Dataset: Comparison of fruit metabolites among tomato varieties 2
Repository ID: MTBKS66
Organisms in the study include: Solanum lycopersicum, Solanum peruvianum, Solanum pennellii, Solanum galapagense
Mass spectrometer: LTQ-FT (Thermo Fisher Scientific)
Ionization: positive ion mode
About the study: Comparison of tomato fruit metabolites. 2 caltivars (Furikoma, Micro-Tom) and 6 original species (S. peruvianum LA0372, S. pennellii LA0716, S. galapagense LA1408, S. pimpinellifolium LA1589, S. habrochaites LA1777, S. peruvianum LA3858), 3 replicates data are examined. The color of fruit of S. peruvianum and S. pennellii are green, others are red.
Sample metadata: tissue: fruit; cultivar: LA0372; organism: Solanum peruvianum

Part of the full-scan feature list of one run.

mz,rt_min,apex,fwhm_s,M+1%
382.029,10.04,1.2e4,119,-
906.928,10.07,2.5e4,25,58
1103.700,10.07,1.4e4,23,-
1002.942,10.07,1.2e4,11,-
402.087,10.10,6.3e4,7,-
193.034,10.10,6.1e4,7,-
409.019,10.10,4.1e4,15,-
601.046,10.10,1.9e4,15,-
437.972,10.10,1.5e4,16,-
407.031,10.10,7.2e3,11,-
230.990,10.13,4.3e4,13,-
500.048,10.13,3.3e4,11,-
577.088,10.13,2.3e4,11,-
195.088,10.13,2.0e4,25,-
238.092,10.13,1.9e4,13,-
801.307,10.13,1.8e4,18,-
631.007,10.13,1.6e4,15,-
322.077,10.13,1.3e4,16,-
378.045,10.13,5.5e3,15,-
769.114,10.16,3.6e4,11,-
596.061,10.16,3.0e4,11,38
423.017,10.16,3.0e4,9,-
438.980,10.16,2.9e4,18,-
1153.166,10.16,2.2e4,7,-
692.074,10.16,1.7e4,11,-
786.141,10.16,1.5e4,9,-
407.043,10.16,1.3e4,11,-
619.056,10.16,1.2e4,13,-
599.057,10.16,1.1e4,11,-
823.034,10.16,1.0e4,13,-
249.206,10.19,4.3e4,31,-
308.021,10.19,1.7e4,13,-
309.997,10.19,1.0e4,69,-
906.427,10.22,2.5e4,24,-
198.185,10.22,1.5e4,79,-
394.316,10.22,6.5e3,18,-
235.186,10.22,3.4e3,26,-
256.129,10.25,2.0e4,11,-
1002.439,10.25,1.2e4,18,-
281.008,10.28,4.3e3,15,-
236.184,10.31,2.5e4,18,-
266.232,10.31,2.1e4,13,-
287.221,10.31,6.8e3,103,-
163.060,10.31,4.8e3,18,-
379.038,10.34,4.4e4,74,-
346.113,10.34,1.9e4,11,-
286.103,10.34,8.8e3,36,-
377.035,10.34,5.3e3,14,-
154.086,10.37,2.1e4,11,-
609.290,10.37,2.0e4,27,-
339.155,10.37,9.1e3,27,-
477.207,10.40,2.9e4,9,-
195.113,10.40,2.3e4,11,-
324.129,10.40,2.2e4,9,-
143.118,10.40,8.7e3,13,-
341.155,10.43,1.6e4,9,-
369.186,10.43,9.6e3,9,-
376.045,10.43,6.8e3,33,-
612.207,10.43,6.1e3,7,-
381.035,10.46,1.7e4,79,-
541.281,10.46,8.8e3,37,-
609.241,10.46,3.7e3,14,-
204.087,10.52,9.7e3,64,-
540.946,10.56,2.3e4,59,-
812.416,10.56,7.0e3,30,-
607.264,10.56,4.4e3,26,-
469.353,10.58,2.1e4,19,-
195.088,10.58,1.8e4,23,-
609.298,10.58,6.8e3,23,-
266.232,10.64,2.2e4,12,-
162.076,10.67,2.5e4,10,-
207.159,10.67,1.2e4,12,-
810.376,10.67,1.2e4,89,-
143.118,10.67,8.8e3,37,-
470.357,10.67,6.2e3,24,-
625.275,10.70,4.7e3,15,-
610.273,10.72,2.2e4,224,-
198.185,10.72,1.0e4,6,-
250.209,10.72,6.5e3,50,-
378.045,10.72,4.5e3,10,-
206.066,10.75,2.7e4,12,-
266.232,10.75,2.1e4,8,-
163.060,10.75,6.7e3,30,-
176.055,10.78,6.7e3,12,-
239.212,10.81,6.6e3,21,-
249.206,10.84,3.5e4,16,20
171.076,10.84,1.1e4,11,-
812.416,10.84,8.9e3,29,-
810.932,10.87,8.6e3,18,-
195.088,10.90,2.1e4,49,-
309.997,10.90,9.1e3,32,-
295.267,10.90,7.6e3,41,-
279.159,10.90,6.3e3,54,-
1120.728,10.90,4.1e3,19,-
551.351,10.93,1.1e4,48,-
610.210,10.93,9.5e3,59,-
268.104,10.96,8.3e3,35,-
609.307,10.96,3.3e3,15,-
249.206,10.99,3.6e4,9,-
294.264,10.99,3.0e4,65,-
176.013,10.99,3.2e3,11,-
339.092,11.02,1.5e4,15,-
344.134,11.02,1.3e4,13,-
359.746,11.05,5.7e3,11,-
266.232,11.08,2.0e4,20,-
324.207,11.08,1.2e4,102,-
810.432,11.08,9.4e3,79,-
539.613,11.08,8.1e3,13,-
391.284,11.11,1.1e4,54,-
1147.752,11.11,8.2e3,13,-
268.061,11.11,4.7e3,53,-
268.104,11.14,6.1e3,15,-
344.091,11.17,8.8e3,15,-
811.378,11.17,6.1e3,41,-
142.097,11.17,5.5e3,9,-
266.232,11.20,2.2e4,15,-
307.083,11.20,1.6e4,15,-
252.217,11.20,1.2e4,74,-
1101.658,11.20,6.3e3,69,-
377.046,11.20,2.4e3,19,-
239.212,11.24,4.6e3,15,-
294.264,11.27,3.0e4,6,-
469.353,11.27,2.1e4,95,-
539.617,11.30,8.7e3,22,-
249.206,11.33,3.3e4,11,-
163.060,11.33,6.3e3,33,-
176.055,11.36,2.0e4,9,-
607.264,11.36,4.9e3,17,-
379.044,11.39,3.6e3,15,-
204.087,11.42,6.8e3,37,-
193.082,11.42,5.8e3,11,-
176.055,11.45,2.8e4,9,-
553.260,11.45,7.2e3,22,-
229.154,11.45,6.0e3,29,-
377.045,11.45,4.8e3,11,-
810.932,11.48,8.8e3,18,-
279.159,11.48,4.5e3,20,-
294.264,11.51,2.5e4,37,-
818.912,11.51,1.4e4,108,-
470.356,11.51,6.9e3,41,-
551.854,11.51,6.2e3,15,-
245.077,11.51,6.2e3,22,-
376.045,11.51,5.4e3,50,-
311.995,11.51,4.5e3,9,-
300.144,11.54,3.1e4,7,-
195.088,11.54,1.9e4,18,-
541.281,11.54,9.6e3,29,-
753.064,11.54,6.8e3,41,-
380.042,11.54,4.9e3,110,-
249.206,11.57,3.6e4,13,-
811.917,11.57,3.2e4,393,-
236.184,11.57,3.1e4,7,-
198.185,11.60,1.4e4,43,-
286.102,11.63,2.3e4,11,-
207.159,11.63,1.2e4,26,-
812.415,11.63,1.0e4,77,-
239.212,11.63,4.4e3,16,-
245.076,11.67,5.6e4,9,-
249.206,11.67,3.3e4,20,-
382.029,11.67,8.9e3,71,-
378.042,11.67,7.0e3,52,-
179.118,11.67,4.4e3,11,-
176.055,11.70,2.7e4,9,-
1104.699,11.70,6.6e3,13,-
420.124,11.73,2.7e4,7,-
246.080,11.73,2.1e4,7,-
376.041,11.73,1.9e4,144,-
176.055,11.79,6.7e4,5,-
193.082,11.79,1.1e4,9,-
188.055,11.82,6.3e4,18,-
284.099,11.82,2.3e4,11,-
205.082,11.82,1.9e4,18,-
319.150,11.85,3.7e4,11,-
241.154,11.85,1.7e4,13,-
612.207,11.88,1.1e4,57,-
1146.748,11.91,7.1e3,18,-
284.099,11.94,4.4e4,7,-
369.129,12.03,3.9e4,9,-
182.081,12.03,2.7e4,7,-
223.108,12.03,2.2e4,7,-
610.273,12.03,1.8e4,15,-
541.280,12.03,9.4e3,10,-
239.212,12.03,6.2e3,21,-
249.206,12.06,3.5e4,17,-
268.102,12.06,3.1e4,16,-
205.082,12.06,3.0e4,7,-
375.103,12.06,3.0e4,9,-
796.327,12.06,2.0e4,10,-
464.157,12.06,1.8e4,7,-
903.936,12.06,1.7e4,11,120
614.204,12.06,4.7e3,12,-
205.082,12.09,4.3e4,8,-
392.129,12.09,3.6e4,10,-
309.997,12.09,1.1e4,102,-
224.186,12.09,9.2e3,84,-
266.232,12.12,2.4e4,35,-
1123.670,12.12,5.0e3,11,-
284.099,12.14,5.9e4,18,-
455.151,12.14,5.0e4,6,-
328.125,12.14,4.6e4,5,-
